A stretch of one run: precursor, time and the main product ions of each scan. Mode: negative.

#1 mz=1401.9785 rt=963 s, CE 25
78.958/24|93.985/3|152.995/48|158.114/3|174.986/4|180.881/3|197.247/3|229.991/3|253.217/7|255.233/100|255.262/5|279.233/22|281.249/33|391.225/48|391.280/5|409.235/18|415.228/5|417.240/5|447.461/3|547.920/3|671.468/34|673.482/32|809.471/5|1401.979/47

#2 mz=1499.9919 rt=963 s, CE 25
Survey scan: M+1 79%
78.958/22|152.995/29|214.157/13|260.090/14|279.234/91|281.249/16|301.230/16|415.227/39|451.670/17|534.945/16|551.386/17|839.360/17|855.461/19|881.465/15|978.957/18|1033.000/17|1499.983/100

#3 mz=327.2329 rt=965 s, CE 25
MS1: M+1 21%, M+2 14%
110.948/16|283.243/67|301.208/34|327.230/100

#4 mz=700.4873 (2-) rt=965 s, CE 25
78.671/10|101.252/11|132.349/10|152.995/25|164.485/10|167.410/10|217.355/11|255.232/100|256.236/24|279.233/85|280.237/21|281.248/85|282.253/18|301.200/18|301.238/33|391.225/37|531.492/11|786.587/12|822.558/15

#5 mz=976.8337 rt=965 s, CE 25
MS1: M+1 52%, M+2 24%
110.942/33|221.977/35|231.263/41|253.084/36|303.232/100|373.792/40|601.877/37|707.047/36|710.968/41|756.753/35

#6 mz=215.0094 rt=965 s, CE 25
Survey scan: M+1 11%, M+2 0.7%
215.009/100|215.059/1|215.128/1

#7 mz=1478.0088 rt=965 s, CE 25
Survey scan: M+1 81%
78.958/27|88.913/3|96.969/5|135.152/2|152.995/43|279.233/100|279.266/5|280.237/7|281.249/28|283.266/6|301.218/8|305.249/6|307.265/19|309.279/5|360.165/2|415.226/38|416.232/2|417.240/7|433.236/15|437.394/2|443.258/3|695.460/8|697.481/23|723.495/16|725.507/5|980.142/3|1478.016/39

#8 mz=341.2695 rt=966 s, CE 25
75.008/100|89.023/16|119.034/17|239.043/18|281.087/30|283.264/36|297.243/45|301.208/35|319.662/19

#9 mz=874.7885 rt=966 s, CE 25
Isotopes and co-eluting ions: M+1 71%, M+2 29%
137.945/17|281.249/100|301.232/24|346.220/22|364.158/22

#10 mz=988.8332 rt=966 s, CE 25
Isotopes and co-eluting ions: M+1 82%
111.117/93|155.197/83|227.754/98|453.410/100|464.834/93

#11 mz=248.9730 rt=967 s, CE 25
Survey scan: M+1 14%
99.925/1|248.973/100

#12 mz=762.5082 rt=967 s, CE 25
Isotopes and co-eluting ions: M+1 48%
76.924/12|144.906/16|229.289/12|255.234/78|283.243/45|301.219/17|303.227/12|327.232/100|446.309/14|544.102/12|762.507/53

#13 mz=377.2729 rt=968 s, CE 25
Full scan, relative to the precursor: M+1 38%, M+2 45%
89.800/38|125.557/45|145.083/41|254.720/52|301.204/100

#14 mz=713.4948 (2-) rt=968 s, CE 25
78.674/2|78.679/2|78.958/2|87.114/2|98.277/2|110.827/2|152.995/15|162.738/2|229.779/2|253.217/3|255.233/42|256.237/4|279.233/52|280.237/8|281.212/4|281.249/100|282.251/13|283.265/3|307.264/6|391.227/17|415.227/10|416.232/2|417.242/9|510.881/2|563.414/2|709.294/2|713.491/8|1145.710/4

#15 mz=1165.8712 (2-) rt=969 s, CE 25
85.649/4|126.237/4|144.921/4|152.995/12|158.562/4|197.688/4|255.233/37|256.237/6|279.233/59|280.237/16|281.248/100|282.251/23|283.265/6|301.203/9|301.243/8|307.263/9|321.325/4|391.225/14|415.225/14|416.232/5|417.242/13|713.497/11|713.995/12|726.496/7|727.002/6|1119.447/5

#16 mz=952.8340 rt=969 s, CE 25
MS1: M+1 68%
144.918/6|162.948/6|185.867/6|191.857/7|279.233/100|290.048/6|301.211/22|384.292/6

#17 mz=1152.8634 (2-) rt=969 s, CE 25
78.673/7|110.945/7|124.548/6|149.406/6|152.995/13|255.232/64|256.237/12|279.233/70|280.234/8|281.249/100|282.251/18|301.226/8|391.227/23|415.227/9|417.240/12|454.855/6|700.489/15|700.983/17|713.496/18|713.997/19|925.309/7

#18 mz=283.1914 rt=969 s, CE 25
166.134/12|221.191/19|231.080/11|239.201/13|265.183/18|283.195/100

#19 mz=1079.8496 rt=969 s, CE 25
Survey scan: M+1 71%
118.894/13|255.233/46|279.235/32|301.239/26|302.792/15|403.359/53|561.381/19|605.552/19|823.609/95|1079.847/100

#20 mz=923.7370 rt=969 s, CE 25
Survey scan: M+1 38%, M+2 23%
78.679/82|91.825/100|447.870/91

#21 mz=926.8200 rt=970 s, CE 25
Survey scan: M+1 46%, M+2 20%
95.979/29|145.104/27|253.216/52|279.234/100|301.210/98|343.043/35|647.101/34|853.831/37|867.121/35

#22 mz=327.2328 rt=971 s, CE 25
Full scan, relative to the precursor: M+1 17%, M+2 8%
75.007/17|99.975/12|101.020/10|110.946/13|142.920/11|178.927/11|283.243/41|327.229/100

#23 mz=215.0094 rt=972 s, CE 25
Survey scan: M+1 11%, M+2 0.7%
154.946/1|215.009/100

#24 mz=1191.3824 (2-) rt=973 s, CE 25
78.673/11|118.211/11|152.995/16|240.701/10|255.234/19|279.233/100|280.236/15|281.248/87|301.223/13|415.224/20|417.238/14|628.554/12|726.502/18|764.302/11

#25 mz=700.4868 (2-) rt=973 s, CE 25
113.397/7|121.968/6|126.223/8|152.995/17|161.623/7|185.392/7|212.546/7|253.218/9|255.233/100|255.965/7|256.236/15|279.233/83|281.248/78|282.252/9|283.676/8|301.205/18|311.428/8|391.225/39|397.457/8|417.244/9|700.486/15|854.061/9|1049.224/9|1156.118/8|1305.788/9

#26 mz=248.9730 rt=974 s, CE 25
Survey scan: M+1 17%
112.984/1|248.973/100

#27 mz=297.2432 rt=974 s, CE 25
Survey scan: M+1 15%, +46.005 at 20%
87.660/4|297.243/100

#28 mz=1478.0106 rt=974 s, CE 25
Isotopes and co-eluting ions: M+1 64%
78.958/36|152.995/54|165.070/17|238.889/17|279.232/100|281.249/29|301.205/64|301.247/37|307.264/20|415.226/28|552.226/23|649.810/22|1477.997/35

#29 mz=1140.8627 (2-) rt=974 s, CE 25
152.996/15|168.077/11|177.446/10|255.233/58|279.233/67|281.250/100|282.254/14|301.230/29|357.024/10|391.226/25|415.226/12|417.245/10|713.486/11|714.006/12|1654.107/12

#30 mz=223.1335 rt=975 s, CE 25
115.919/19|144.909/13|146.898/33|161.098/13|161.885/58|162.893/100|179.071/20|179.107/19|181.123/27|190.888/76|223.134/75

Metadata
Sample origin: Mus musculus
MS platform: Thermo Q Exactive Plus Orbitrap
Preparation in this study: Liver lipids extracted by MTBE/methanol/water, dried under nitrogen; reversed-phase C18 UPLC; Q Exactive Plus, positive and negative ESI, MS1 200-1800, HCD MS2; LipidSearch identification.
Sample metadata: treatment: 24 h fasting, no NAC; method: negative mode, reversed phase C18; genotype: wild type; material: liver; chromatography: Reversed phase; ACQUITY UPLC CSH C18 (100 x 2.1mm,1.7um)
Project: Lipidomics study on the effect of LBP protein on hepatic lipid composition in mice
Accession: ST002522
